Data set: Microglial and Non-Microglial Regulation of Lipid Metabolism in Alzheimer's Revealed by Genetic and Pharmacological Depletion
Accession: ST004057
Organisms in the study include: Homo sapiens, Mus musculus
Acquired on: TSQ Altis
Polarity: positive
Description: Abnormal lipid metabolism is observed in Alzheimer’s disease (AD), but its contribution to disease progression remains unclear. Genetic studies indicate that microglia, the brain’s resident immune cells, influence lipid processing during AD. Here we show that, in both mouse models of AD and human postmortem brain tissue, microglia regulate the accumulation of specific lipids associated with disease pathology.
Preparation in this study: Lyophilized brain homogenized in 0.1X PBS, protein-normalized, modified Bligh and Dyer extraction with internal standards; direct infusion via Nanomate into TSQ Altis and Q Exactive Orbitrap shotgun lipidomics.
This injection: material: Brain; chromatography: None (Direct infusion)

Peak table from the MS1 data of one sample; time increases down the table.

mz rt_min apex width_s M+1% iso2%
974.2 0.58 3.6e5 14 - -
858.0 0.58 3.3e5 4 - -
868.8 0.59 3.3e5 6 - -
905.9 0.59 3.0e5 6 - -
944.8 0.60 2.9e5 6 - -
643.1 0.61 3.7e5 5 - -
860.0 0.61 3.2e5 4 - -
990.2 0.62 3.5e5 13 - -
577.8 0.62 3.3e5 7 - -
939.0 0.62 2.3e5 5 - -
542.7 0.63 3.5e5 6 - -
639.0 0.63 3.0e5 11 - -
664.0 0.63 2.9e5 3 - -
928.1 0.64 3.3e5 15 - -
951.7 0.64 3.0e5 8 - -
863.0 0.64 2.8e5 2 - -
892.0 0.64 2.5e5 3 - -
939.8 0.64 3.4e5 8 - -
997.2 0.64 3.3e5 5 - -
643.8 0.64 3.2e5 4 - -
535.8 0.64 3.2e5 7 - -
534.0 0.64 3.0e5 4 - -
771.8 0.64 3.0e5 5 - -
901.9 0.64 3.0e5 5 - -
984.3 0.65 3.8e5 39 - -
588.0 0.65 2.3e5 7 - -
998.0 0.66 3.5e5 6 - -
858.9 0.66 3.5e5 5 - -
981.9 0.66 3.4e5 4 - -
918.1 0.66 3.0e5 4 - -
874.1 0.66 3.0e5 4 - -
930.8 0.66 2.8e5 6 - -
956.8 0.66 2.7e5 4 - -
871.9 0.67 3.7e5 8 - -
948.1 0.67 3.4e5 6 - -
981.2 0.67 3.2e5 5 - -
562.6 0.67 3.2e5 4 - -
991.8 0.68 3.5e5 18 - -
659.1 0.68 3.3e5 4 - -
898.2 0.68 3.0e5 5 - -
534.3 0.69 2.9e5 5 - -
896.8 0.69 2.7e5 6 - -
755.2 0.70 3.3e5 3 - -
557.8 0.70 3.2e5 11 - -
929.2 0.71 3.1e5 11 - -
953.1 0.71 2.5e5 10 - -
602.8 0.72 3.0e5 9 - -
973.1 0.72 2.7e5 6 - -
536.6 0.72 2.7e5 6 - -
934.9 0.73 3.4e5 5 - -
585.9 0.73 3.3e5 5 - -
916.1 0.73 3.1e5 5 - -
635.8 0.73 2.9e5 15 - -
927.5 0.73 2.9e5 5 - -
839.8 0.74 3.4e5 5 - -
946.0 0.74 3.3e5 3 - -
652.8 0.74 2.8e5 5 - -
522.4 0.74 3.6e5 5 - -
936.6 0.74 3.5e5 7 - -
974.7 0.75 3.7e5 6 - -
519.7 0.75 2.6e5 3 - -
964.0 0.75 2.3e5 8 - -
579.8 0.76 3.6e5 4 - -
715.1 0.76 3.4e5 9 - -
622.6 0.76 3.0e5 11 - -
947.7 0.76 3.0e5 5 - -
884.1 0.77 3.4e5 12 - -
663.8 0.78 3.7e5 3 - -
997.1 0.78 3.2e5 5 - -
969.8 0.78 3.0e5 7 - -
683.0 0.78 2.2e5 6 - -
949.6 0.79 3.8e5 15 - -
979.6 0.79 3.7e5 14 - -
885.8 0.79 3.5e5 4 - -
988.8 0.79 2.9e5 7 - -
931.9 0.79 2.8e5 15 - -
665.3 0.79 3.4e5 8 - -
595.9 0.79 3.4e5 4 - -
929.4 0.79 3.3e5 257 - -
624.5 0.79 3.2e5 6 - -
621.8 0.79 2.0e5 5 - -
926.8 0.80 3.5e5 271 - -
683.8 0.80 3.4e5 266 - -
582.0 0.80 2.8e5 5 - -
961.8 0.81 3.0e5 4 - -
983.1 0.82 3.4e5 6 - -
579.4 0.83 3.7e5 19 - -
874.2 0.84 3.4e5 5 - -
620.0 0.84 3.3e5 9 - -
965.8 0.84 3.6e5 6 - -
944.1 0.84 3.6e5 8 - -
973.0 0.84 2.9e5 5 - -
969.1 0.85 3.5e5 255 - -
666.9 0.85 3.5e5 5 - -
993.7 0.85 2.8e5 5 - -
829.8 0.86 3.3e5 4 - -
712.2 0.86 2.4e5 4 - -
906.7 0.87 3.7e5 12 - -
954.1 0.87 3.6e5 3 - -
994.8 0.87 3.4e5 5 - -
997.1 0.87 3.3e5 258 - -
967.2 0.88 3.7e5 260 - -
581.0 0.88 3.7e5 5 - -
829.1 0.88 3.5e5 4 - -
620.8 0.89 3.6e5 4 - -
533.7 0.89 3.6e5 6 - -
969.8 0.89 3.0e5 6 - -
988.3 0.90 3.5e5 13 - -
960.1 0.90 3.2e5 5 - -
986.8 0.90 3.2e5 5 - -
582.3 0.90 3.4e5 12 - -
729.2 0.90 2.4e5 4 - -
643.8 0.91 3.7e5 3 - -
996.3 0.91 3.6e5 16 - -
998.8 0.91 3.4e5 285 - -
940.0 0.92 3.5e5 6 - -
991.2 0.92 3.4e5 8 - -
866.9 0.93 3.7e5 6 - -
653.9 0.93 3.5e5 7 - -
965.8 0.93 3.3e5 259 - -
993.3 0.94 3.6e5 252 - -
968.1 0.94 3.4e5 5 - -
652.7 0.94 3.4e5 247 - -
883.0 0.94 3.4e5 4 - -
716.0 0.95 3.8e5 6 - -
991.8 0.95 3.5e5 245 - -
610.0 0.95 2.2e5 4 - -
534.3 0.95 3.4e5 16 - -
751.1 0.96 3.6e5 4 - -
665.5 0.96 3.1e5 244 - -
983.1 0.97 3.5e5 252 - -
857.0 0.97 3.4e5 7 - -
900.2 0.97 2.8e5 6 - -
620.0 0.97 2.7e5 246 - -
666.9 0.98 3.8e5 260 - -
526.8 0.98 3.6e5 5 - -
988.2 0.98 3.1e5 244 - -
727.1 0.99 2.8e5 245 - -
902.9 0.99 2.4e5 2 - -
689.0 1.00 3.7e5 244 - -
869.0 1.00 3.6e5 251 - -
641.8 1.00 3.8e5 251 - -
990.1 1.00 3.6e5 255 - -
892.7 1.00 2.9e5 249 - -
611.8 5.02 3.7e5 252 - -
826.9 5.02 3.5e5 251 - -
712.0 5.02 3.2e5 245 - -
699.8 5.02 3.1e5 245 - -
623.9 5.02 2.8e5 248 - -
696.9 5.02 2.6e5 244 - -
920.9 5.03 3.7e5 251 - -
855.9 5.03 3.4e5 250 - -
754.7 5.03 3.3e5 244 - -
893.1 5.03 3.3e5 253 - -
639.9 5.03 3.2e5 254 - -
960.8 5.03 2.8e5 250 - -
992.1 5.03 2.6e5 246 93 -
947.8 5.04 3.7e5 249 - -
704.1 5.04 3.6e5 12 - -
932.1 5.04 3.3e5 6 - -
861.8 5.04 2.9e5 246 - -
994.8 5.04 2.4e5 6 - -
940.9 5.06 3.6e5 258 - -
967.9 5.06 3.6e5 7 - -
917.1 5.06 3.4e5 255 - -
977.9 5.06 3.4e5 252 - -
645.9 5.06 3.0e5 244 - -
946.9 5.07 3.8e5 247 - -
875.0 5.08 3.7e5 257 - -
960.1 5.08 3.2e5 248 - -
665.9 5.08 2.9e5 246 - -
924.5 5.10 3.6e5 258 - -
628.4 5.10 3.6e5 29 - -
887.8 5.10 3.4e5 5 - -
750.8 5.10 3.3e5 6 - -
920.1 5.11 3.3e5 16 - -
649.9 5.12 3.6e5 285 - -
969.4 5.12 3.4e5 9 - -
915.7 5.12 2.8e5 7 - -
932.9 5.12 2.7e5 4 - -
608.0 5.14 3.5e5 260 - -
726.9 5.14 3.4e5 9 - -
634.1 5.14 3.3e5 7 - -
963.9 5.14 3.3e5 12 - -
977.1 5.15 3.2e5 256 - -
885.0 5.15 2.6e5 7 - -
974.6 5.16 3.7e5 275 - -
859.7 5.16 3.5e5 8 - -
606.4 5.18 3.7e5 11 - -
935.4 5.18 3.6e5 6 - -
712.1 5.18 3.6e5 8 - -
676.0 5.18 3.4e5 11 - -
719.5 5.18 3.4e5 255 - -
705.9 5.18 3.2e5 18 - -
922.9 5.18 3.0e5 6 - -
987.8 5.18 3.0e5 12 - -
990.5 5.19 3.7e5 272 - -
645.8 5.19 3.4e5 9 - -
989.7 5.20 3.1e5 20 - -
686.0 5.20 2.8e5 14 - -
884.1 5.22 3.4e5 7 - -
719.0 5.22 3.2e5 9 - -
998.1 5.23 3.6e5 258 - -
932.1 5.23 3.4e5 11 - -
890.9 5.23 2.6e5 7 - -
616.9 5.24 3.7e5 12 - -
969.0 5.24 3.6e5 14 95 -
933.7 5.24 3.5e5 8 - -
994.0 5.24 3.3e5 10 - -
992.1 5.24 3.2e5 14 - -
929.1 5.24 2.8e5 6 - -
701.9 5.24 2.7e5 11 - -
949.1 5.26 3.8e5 11 - -
777.1 5.26 3.4e5 9 - -
861.3 5.26 3.3e5 10 - -
972.1 5.26 3.2e5 15 - -
870.8 5.26 3.1e5 5 - -
921.7 5.27 3.7e5 17 - -
671.0 5.27 3.5e5 13 - -
727.7 5.27 3.3e5 6 - -
956.8 5.27 3.1e5 7 - -
898.1 5.28 3.8e5 262 - -
617.9 5.28 3.3e5 4 - -
608.3 5.30 3.7e5 11 - -
655.0 5.30 2.7e5 10 - -
994.8 5.30 2.3e5 7 - -
993.2 5.31 3.3e5 30 - -
955.4 5.32 3.7e5 12 - -
890.0 5.32 3.4e5 14 - -
829.0 5.32 3.0e5 14 - -
944.6 5.34 3.4e5 14 - -
644.9 5.34 3.2e5 5 - -
887.8 5.34 3.2e5 8 - -
925.6 5.34 3.0e5 5 - -
877.0 5.34 2.8e5 6 - -
936.9 5.36 3.6e5 13 - -
886.9 5.36 3.3e5 17 - -
957.2 5.36 3.1e5 19 - -
971.2 5.38 3.7e5 275 - -
744.1 5.38 3.2e5 14 - -
965.7 5.39 3.6e5 5 - -
745.9 5.39 3.3e5 6 - -
954.6 5.40 3.8e5 17 - -
981.0 5.40 3.5e5 271 87 -
951.9 5.40 3.5e5 6 93 -
917.1 5.40 3.3e5 26 - -
714.7 5.40 2.9e5 6 - -
625.9 5.42 3.7e5 10 - -
672.7 5.42 3.5e5 6 - -
998.3 5.43 3.7e5 13 - -
605.7 5.43 3.5e5 8 - -
975.8 5.43 3.2e5 11 - -
940.1 5.44 3.3e5 10 - -
931.8 5.44 2.7e5 5 - -
762.0 5.46 3.4e5 8 - -
623.9 5.46 3.4e5 9 - -
687.8 5.47 3.7e5 22 - -
881.9 5.47 3.6e5 18 - -
684.8 5.47 3.4e5 22 - -
899.1 5.47 2.6e5 6 - -
857.9 5.47 2.4e5 10 - -
970.7 5.48 3.8e5 16 - -
704.1 5.48 3.5e5 9 - -
755.0 5.48 3.4e5 8 - -
997.9 5.48 3.3e5 14 - -
603.7 5.50 3.8e5 6 - -
706.5 5.50 3.8e5 29 - -
654.9 5.50 3.7e5 11 - -
756.8 5.50 3.5e5 6 - -
978.4 5.51 3.8e5 9 - -
713.0 5.51 3.5e5 15 - -
977.9 5.51 3.5e5 38 - -
967.1 5.51 3.5e5 16 - -
608.2 5.51 3.5e5 18 - -
621.7 5.51 3.1e5 8 - -
715.2 5.52 3.7e5 23 - -
622.8 5.52 3.6e5 26 - -
684.1 5.52 3.2e5 14 - -
972.2 5.52 2.6e5 5 - -
914.0 5.54 3.8e5 11 - -
728.4 5.54 3.6e5 17 - -
727.7 5.55 3.8e5 13 - -
672.4 5.55 3.8e5 10 - -
829.1 5.55 3.6e5 6 - -
941.9 5.55 3.1e5 22 - -
947.0 5.56 2.7e5 12 - -
911.1 5.58 3.7e5 7 - -
760.8 5.59 3.7e5 10 - -
730.8 5.59 3.7e5 16 - -
635.6 5.59 3.5e5 6 - -
901.2 5.59 3.5e5 285 - -
666.3 5.59 3.3e5 4 - -
940.0 5.59 2.1e5 6 - -
974.6 5.60 3.8e5 18 - -
674.0 5.60 3.8e5 16 - -
983.5 5.60 3.8e5 36 - -
643.7 5.62 3.8e5 10 - -
714.1 5.62 3.8e5 18 - -
986.8 5.63 3.8e5 8 - -
971.2 5.63 3.6e5 18 - -
978.7 5.63 3.6e5 15 - -
953.0 5.63 3.6e5 10 - -
901.9 5.64 3.8e5 14 - -
703.7 5.64 3.7e5 8 - -
670.8 5.64 3.4e5 8 - -
642.8 5.66 3.6e5 12 - -
976.0 5.66 3.4e5 12 - -
869.9 5.66 2.0e5 5 - -
689.9 5.67 3.7e5 12 - -
995.5 5.67 3.5e5 6 - -
883.8 5.67 3.4e5 12 - -
976.6 5.68 3.8e5 22 - -
914.8 5.68 3.6e5 6 - -
930.1 5.68 3.6e5 6 - -
919.0 5.68 3.5e5 11 - -
997.2 5.68 2.9e5 10 - -
953.8 5.70 3.7e5 12 - -
763.0 5.70 3.2e5 7 - -
991.6 5.70 3.2e5 4 - -
719.0 5.71 3.8e5 18 - -
938.0 5.72 3.8e5 28 - -
913.0 5.72 3.6e5 16 - -
729.6 5.72 3.5e5 15 - -
970.1 5.72 3.2e5 5 - -
966.0 5.74 3.6e5 13 - -
962.6 5.74 3.4e5 20 - -
639.8 5.74 3.2e5 4 - -
677.9 5.74 3.1e5 13 - -
620.2 5.75 3.8e5 30 - -
968.1 5.75 3.8e5 22 - -
991.3 5.75 3.7e5 18 - -
704.2 5.75 3.4e5 10 - -
867.9 5.76 3.5e5 6 - -
918.8 5.76 2.5e5 3 - -
909.1 5.78 3.7e5 31 - -
921.2 5.78 3.6e5 10 - -
915.7 5.78 3.1e5 3 - -
712.7 5.79 3.2e5 6 - -
843.7 5.80 3.7e5 12 - -
958.8 5.80 3.1e5 7 - -
685.0 5.82 3.6e5 6 - -
719.9 5.82 2.9e5 17 - -
677.2 5.82 2.9e5 14 - -
715.1 5.83 3.6e5 11 - -
947.5 5.83 3.5e5 23 - -
624.5 5.83 2.2e5 7 - -
997.5 5.85 3.6e5 49 - -
965.0 5.85 3.4e5 12 - -
977.3 5.86 3.6e5 24 - -
625.6 5.86 2.7e5 5 - -
939.3 5.89 3.8e5 18 - -
940.2 5.89 3.8e5 6 - -
745.0 5.89 3.7e5 25 - -
934.9 5.90 3.6e5 7 - -
885.0 5.90 3.5e5 22 - -
948.0 5.90 3.3e5 6 - -
905.7 5.91 3.6e5 7 - -
965.9 5.91 3.5e5 18 - -
733.7 5.91 3.1e5 6 - -
955.4 5.93 3.8e5 89 - -
953.7 5.93 3.6e5 4 - -
641.0 5.93 3.5e5 6 - -
725.8 5.93 3.2e5 8 - -
977.3 5.93 3.1e5 10 - -
610.0 5.93 2.8e5 13 - -
900.9 5.94 3.2e5 6 - -
828.9 5.94 2.7e5 6 - -
665.9 5.94 2.7e5 8 - -
940.6 5.97 3.7e5 17 - -
904.9 5.97 3.5e5 16 - -
609.5 5.97 3.4e5 5 - -
986.1 5.97 3.1e5 13 - -
917.1 5.98 3.8e5 18 - -
919.7 5.98 2.4e5 6 - -
732.7 5.99 3.6e5 5 - -
707.9 5.99 3.4e5 11 - -
651.9 5.99 3.4e5 9 - -
684.9 5.99 3.2e5 5 - -
731.7 6.01 3.8e5 5 - -
987.6 6.01 3.7e5 26 - -
719.9 6.01 3.6e5 18 - -
689.9 6.01 3.6e5 15 - -
985.0 6.01 3.5e5 12 - -
994.8 6.02 3.5e5 18 - -
983.8 6.02 3.5e5 21 - -
713.0 6.02 3.2e5 7 - -
667.9 6.03 3.7e5 11 - -
715.9 6.03 3.5e5 22 - -
925.0 6.03 3.2e5 9 - -
900.0 6.06 3.7e5 10 - -
852.9 6.06 3.5e5 7 - -
989.0 6.06 3.5e5 10 - -
909.8 6.06 3.4e5 11 - -
995.7 6.06 3.4e5 7 - -
678.0 6.06 3.1e5 9 - -
676.9 6.07 3.8e5 6 - -
843.9 6.07 3.7e5 14 - -
990.0 6.07 3.6e5 14 - -
961.8 6.07 3.5e5 6 - -
991.6 6.09 3.5e5 43 - -
